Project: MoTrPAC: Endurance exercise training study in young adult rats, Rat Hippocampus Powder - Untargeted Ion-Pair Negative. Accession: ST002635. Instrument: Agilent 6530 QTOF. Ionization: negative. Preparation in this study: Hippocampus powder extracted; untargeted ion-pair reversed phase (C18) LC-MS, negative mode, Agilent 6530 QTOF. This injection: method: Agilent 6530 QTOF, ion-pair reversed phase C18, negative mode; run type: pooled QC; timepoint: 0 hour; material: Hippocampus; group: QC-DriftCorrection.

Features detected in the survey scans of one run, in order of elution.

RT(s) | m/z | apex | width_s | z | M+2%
892 | 571.281 | 1.5e3 | 11 | - | -
892 | 471.968 | 1.4e3 | 9 | - | -
892 | 928.221 | 1.3e3 | 7 | - | -
892 | 727.537 | 1.3e3 | 9 | - | -
892 | 818.438 | 1.2e3 | 7 | - | -
892 | 1018.334 | 1.2e3 | 9 | - | -
892 | 823.555 | 1.1e3 | 9 | - | -
892 | 996.670 | 1.0e3 | 9 | - | -
892 | 954.423 | 9.0e2 | 9 | - | -
894 | 494.260 | 3.1e3 | 9 | - | -
894 | 691.208 | 2.7e3 | 9 | - | -
894 | 579.299 | 2.0e3 | 6 | - | -
894 | 297.131 | 2.0e3 | 9 | - | -
894 | 667.576 | 1.6e3 | 9 | - | -
894 | 1089.910 | 1.4e3 | 9 | - | -
894 | 741.751 | 1.2e3 | 9 | - | -
894 | 1174.879 | 1.0e3 | 8 | - | -
894 | 935.914 | 9.9e2 | 7 | - | -
894 | 571.814 | 9.6e2 | 9 | - | -
894 | 1013.193 | 9.2e2 | 6 | - | -
895 | 872.387 | 4.0e3 | 9 | 1 | -
895 | 552.233 | 3.9e3 | 4 | - | -
895 | 688.235 | 2.9e3 | 9 | - | -
895 | 957.361 | 2.7e3 | 5 | 1 | -
895 | 892.449 | 2.5e3 | 9 | 1 | -
895 | 1042.329 | 2.1e3 | 8 | - | -
895 | 994.279 | 1.9e3 | 6 | - | -
895 | 496.107 | 1.9e3 | 5 | - | -
895 | 1156.433 | 1.8e3 | 4 | 1 | -
895 | 497.278 | 1.8e3 | 9 | - | -
895 | 621.259 | 1.6e3 | 6 | - | -
895 | 573.279 | 1.6e3 | 6 | - | -
895 | 843.250 | 1.4e3 | 7 | - | -
895 | 770.231 | 1.3e3 | 9 | - | -
895 | 435.179 | 1.2e3 | 4 | - | -
895 | 491.288 | 1.1e3 | 6 | - | -
895 | 112.977 | 1.0e3 | 8 | - | -
896 | 1049.483 | 3.8e3 | 6 | 1 | -
896 | 864.123 | 3.4e3 | 9 | 1 | -
896 | 949.095 | 3.2e3 | 8 | - | -
896 | 1091.531 | 2.6e3 | 4 | 1 | -
896 | 1119.034 | 2.5e3 | 9 | - | -
896 | 884.187 | 2.5e3 | 7 | - | -
896 | 1034.065 | 2.3e3 | 9 | - | -
896 | 711.272 | 1.9e3 | 6 | 1 | -
896 | 130.935 | 1.7e3 | 9 | - | -
896 | 558.256 | 1.5e3 | 9 | - | -
896 | 1176.502 | 1.4e3 | 4 | - | -
896 | 1072.469 | 1.3e3 | 9 | - | -
896 | 143.981 | 1.3e3 | 8 | - | -
896 | 1127.299 | 1.1e3 | 9 | - | -
896 | 849.392 | 9.9e2 | 8 | - | -
896 | 984.924 | 9.4e2 | 9 | - | -
896 | 584.307 | 8.8e2 | 8 | - | -
897 | 868.455 | 4.2e3 | 12 | - | -
897 | 684.299 | 4.1e3 | 6 | 1 | -
897 | 714.245 | 4.0e3 | 6 | 1 | -
897 | 597.259 | 3.7e3 | 6 | 1 | -
897 | 1152.501 | 2.1e3 | 4 | - | -
897 | 840.123 | 2.1e3 | 3 | - | -
897 | 708.297 | 1.9e3 | 7 | 1 | -
897 | 1026.493 | 1.7e3 | 4 | 1 | -
897 | 495.263 | 1.6e3 | 4 | - | -
897 | 969.158 | 1.5e3 | 4 | - | -
897 | 1047.469 | 1.4e3 | 8 | 1 | -
897 | 756.159 | 1.3e3 | 8 | - | -
897 | 495.296 | 1.2e3 | 12 | - | -
897 | 475.294 | 1.2e3 | 9 | - | -
897 | 1132.440 | 1.1e3 | 4 | - | -
897 | 1139.095 | 8.7e2 | 4 | - | -
897 | 660.295 | 8.7e2 | 11 | - | -
899 | 529.277 | 1.1e3 | 5 | - | -
900 | 945.231 | 3.4e3 | 6 | - | -
900 | 1031.213 | 1.3e3 | 5 | - | -
900 | 1054.340 | 9.8e2 | 4 | - | -
901 | 496.312 | 3.8e3 | 6 | - | -
901 | 557.294 | 2.9e3 | 4 | - | -
901 | 656.425 | 2.7e3 | 5 | 1 | -
901 | 558.294 | 2.1e3 | 4 | - | -
901 | 663.324 | 1.9e3 | 6 | - | -
901 | 621.304 | 1.8e3 | 4 | - | -
901 | 656.832 | 1.7e3 | 6 | - | -
901 | 543.309 | 1.7e3 | 5 | - | -
901 | 822.613 | 1.4e3 | 6 | 1 | -
901 | 476.278 | 1.4e3 | 5 | - | -
901 | 1052.620 | 1.3e3 | 5 | 1 | -
901 | 339.298 | 1.1e3 | 5 | - | -
901 | 387.025 | 9.9e2 | 5 | - | -
901 | 665.096 | 9.0e2 | 6 | - | -
901 | 869.560 | 9.0e2 | 6 | - | -
901 | 486.876 | 8.7e2 | 6 | - | -
902 | 362.238 | 3.5e3 | 5 | - | -
902 | 679.248 | 2.7e3 | 6 | - | -
902 | 494.296 | 2.6e3 | 42 | - | -
902 | 591.293 | 2.4e3 | 5 | - | -
902 | 660.349 | 1.9e3 | 6 | - | -
902 | 544.287 | 1.9e3 | 6 | - | -
902 | 731.624 | 1.8e3 | 6 | - | -
902 | 882.533 | 1.8e3 | 6 | 1 | 31
902 | 764.224 | 1.8e3 | 6 | - | -
